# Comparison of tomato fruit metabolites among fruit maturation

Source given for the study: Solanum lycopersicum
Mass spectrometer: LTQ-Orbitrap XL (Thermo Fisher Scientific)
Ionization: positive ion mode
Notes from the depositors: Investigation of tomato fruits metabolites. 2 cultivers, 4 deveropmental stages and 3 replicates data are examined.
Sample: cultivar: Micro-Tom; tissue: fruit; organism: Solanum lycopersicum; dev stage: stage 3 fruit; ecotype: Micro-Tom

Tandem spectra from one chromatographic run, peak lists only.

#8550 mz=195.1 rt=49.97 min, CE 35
194.6:999

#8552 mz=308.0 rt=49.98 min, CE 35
291.0:218 290.3:999 287.3:74 266.9:121

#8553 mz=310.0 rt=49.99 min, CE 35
307.2:96 292.9:999 292.0:913 281.7:255 273.9:67 234.8:71

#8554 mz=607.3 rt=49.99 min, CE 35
606.8:999

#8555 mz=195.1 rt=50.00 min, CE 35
194.6:999

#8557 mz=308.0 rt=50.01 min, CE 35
295.9:152 290.8:575 289.9:999 265.7:405 243.8:32

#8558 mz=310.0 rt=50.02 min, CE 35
292.9:999 291.8:146 282.8:165 281.7:137 274.2:175 268.3:216 263.8:74 240.0:161 168.8:48

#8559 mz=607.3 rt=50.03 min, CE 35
607.0:999

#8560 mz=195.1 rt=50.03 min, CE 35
194.6:999

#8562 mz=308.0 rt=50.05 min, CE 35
299.3:222 289.9:764 280.1:229 272.8:999

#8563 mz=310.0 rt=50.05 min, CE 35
292.8:999 286.0:118 273.7:93

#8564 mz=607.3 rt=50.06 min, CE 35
606.9:999

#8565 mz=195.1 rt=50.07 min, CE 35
194.6:999

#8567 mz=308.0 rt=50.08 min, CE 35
290.8:767 280.9:999 279.7:617 278.8:166 249.9:397 248.8:299 169.1:119

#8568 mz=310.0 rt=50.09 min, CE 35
292.8:999 277.3:187 268.9:272 268.0:424 263.7:124 249.9:79

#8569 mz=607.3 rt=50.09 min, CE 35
607.0:999

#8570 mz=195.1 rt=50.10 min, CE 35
194.6:999

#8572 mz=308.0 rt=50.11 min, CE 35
290.9:378 290.2:999 287.8:393 272.7:99

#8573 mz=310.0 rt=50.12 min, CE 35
292.8:550 291.8:999 282.8:301 281.7:145

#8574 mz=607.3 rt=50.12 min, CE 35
606.8:999

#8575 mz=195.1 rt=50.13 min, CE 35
176.8:999

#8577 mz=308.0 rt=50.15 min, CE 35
247.9:999

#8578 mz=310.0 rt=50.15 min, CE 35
292.9:704 291.7:999 289.1:129 282.1:39 251.7:184 141.9:34

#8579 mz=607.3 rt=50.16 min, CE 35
606.8:999

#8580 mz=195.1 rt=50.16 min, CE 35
181.8:999

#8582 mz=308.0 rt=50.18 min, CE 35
289.8:999 272.2:692 266.8:801 265.3:266 234.9:155 191.0:270

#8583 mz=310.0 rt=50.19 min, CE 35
297.8:555 292.7:327 291.9:879 290.0:228 281.9:33 281.3:999

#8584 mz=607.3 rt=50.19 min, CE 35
606.9:999

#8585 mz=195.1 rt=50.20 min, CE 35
195.6:96 194.6:999

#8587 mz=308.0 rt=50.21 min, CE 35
290.9:999 289.7:448 280.0:120 279.1:275 272.9:269 266.2:140
